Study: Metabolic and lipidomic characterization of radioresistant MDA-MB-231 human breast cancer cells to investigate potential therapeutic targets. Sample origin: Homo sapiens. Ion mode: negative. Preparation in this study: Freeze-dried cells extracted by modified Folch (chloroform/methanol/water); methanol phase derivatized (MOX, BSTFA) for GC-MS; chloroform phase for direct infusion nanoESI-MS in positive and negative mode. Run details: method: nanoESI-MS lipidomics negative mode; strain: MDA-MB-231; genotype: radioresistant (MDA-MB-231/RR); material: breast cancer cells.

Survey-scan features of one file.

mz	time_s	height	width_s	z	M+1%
749.6	59	3.6e3	11	-	-
792.4	59	3.0e3	2	-	-
641.4	59	2.8e3	6	-	-
722.6	59	2.7e3	5	-	-
612.7	60	5.9e3	20	-	-
582.3	60	5.4e3	2	-	-
818.4	60	5.1e3	10	-	-
590.0	60	4.6e3	3	-	-
836.4	60	3.5e3	2	-	-
766.5	60	3.5e3	11	-	-
1014.5	60	3.3e3	6	-	-
1034.4	60	2.5e3	1	-	-
761.3	60	6.0e3	14	-	-
809.9	60	4.1e3	17	1	59
863.3	60	3.2e3	2	-	-
606.0	60	3.0e3	5	-	-
835.0	60	3.0e3	4	-	-
588.0	60	5.8e3	11	-	-
539.3	60	5.8e3	2	-	-
775.7	60	4.0e3	3	-	-
666.2	60	2.7e3	7	-	-
607.0	60	6.8e3	10	-	-
760.0	60	6.6e3	1	-	-
607.8	60	6.1e3	8	-	-
575.9	60	4.4e3	4	-	-
835.5	60	4.2e3	7	-	-
633.0	60	3.6e3	6	-	-
758.7	60	3.2e3	7	-	-
832.7	60	2.6e3	8	-	-
641.9	60	2.5e3	10	-	-
773.6	60	2.5e3	8	-	-
596.2	60	6.2e3	11	-	-
835.7	60	3.6e3	1	-	-
639.9	60	3.6e3	5	-	-
1040.5	60	3.6e3	6	-	-
1038.0	60	2.7e3	2	-	-
642.1	60	2.6e3	6	-	-
569.2	60	2.5e3	5	-	-
863.7	60	4.5e3	2	-	-
580.3	60	4.4e3	6	-	-
588.3	60	4.3e3	1	-	-
806.6	60	3.3e3	4	-	-
635.1	60	3.0e3	7	-	-
634.1	60	2.6e3	3	-	-
1086.4	60	2.5e3	4	-	-
886.6	60	5.6e3	8	-	-
785.1	60	4.9e3	5	-	-
595.1	60	4.4e3	2	-	-
1061.7	60	2.9e3	5	-	-
575.2	60	2.5e3	5	-	-
790.5	61	4.4e3	3	1	54
775.6	61	3.3e3	12	-	-
509.9	61	3.1e3	10	-	-
806.2	61	2.9e3	5	-	-
831.5	61	2.9e3	15	-	-
578.0	61	6.4e3	5	-	-
598.0	61	3.8e3	8	-	-
591.0	61	3.5e3	9	-	-
805.3	61	3.2e3	5	-	-
748.6	61	5.4e3	3	-	-
578.4	61	4.9e3	1	-	-
588.5	61	3.4e3	1	-	-
604.9	61	3.2e3	7	-	-
693.5	61	3.1e3	4	-	-
722.4	61	2.7e3	4	1	61
625.7	61	2.4e3	12	-	-
607.2	61	6.3e3	3	-	-
582.1	61	4.9e3	3	-	-
577.4	61	3.1e3	2	-	-
599.5	61	3.0e3	5	-	-
591.4	61	2.8e3	2	-	-
666.2	61	2.5e3	3	-	-
616.1	61	5.6e3	6	-	-
509.4	61	5.1e3	1	-	-
599.8	61	3.8e3	14	-	-
1064.8	61	3.1e3	11	-	-
1041.7	61	3.0e3	13	-	-
748.2	61	3.5e3	2	-	-
540.1	61	3.4e3	5	-	-
510.2	61	3.3e3	9	-	-
1064.3	61	3.2e3	2	-	-
630.4	61	3.1e3	4	-	-
789.4	61	6.0e3	5	-	-
818.4	61	5.0e3	4	-	-
632.1	61	4.0e3	11	-	-
579.9	61	3.1e3	4	-	-
535.6	61	5.2e3	2	-	-
589.0	61	4.2e3	7	-	-
550.6	61	2.8e3	3	-	-
523.0	61	2.5e3	9	-	-
807.0	62	5.1e3	3	-	-
1040.2	62	3.8e3	6	-	-
508.5	62	3.2e3	1	-	-
553.1	62	2.9e3	8	-	-
844.4	62	2.6e3	5	-	-
1038.4	62	2.6e3	5	-	-
631.8	62	3.3e3	7	-	-
762.2	62	3.3e3	11	1	55
887.9	62	3.2e3	1	-	-
1039.5	62	2.9e3	5	-	-
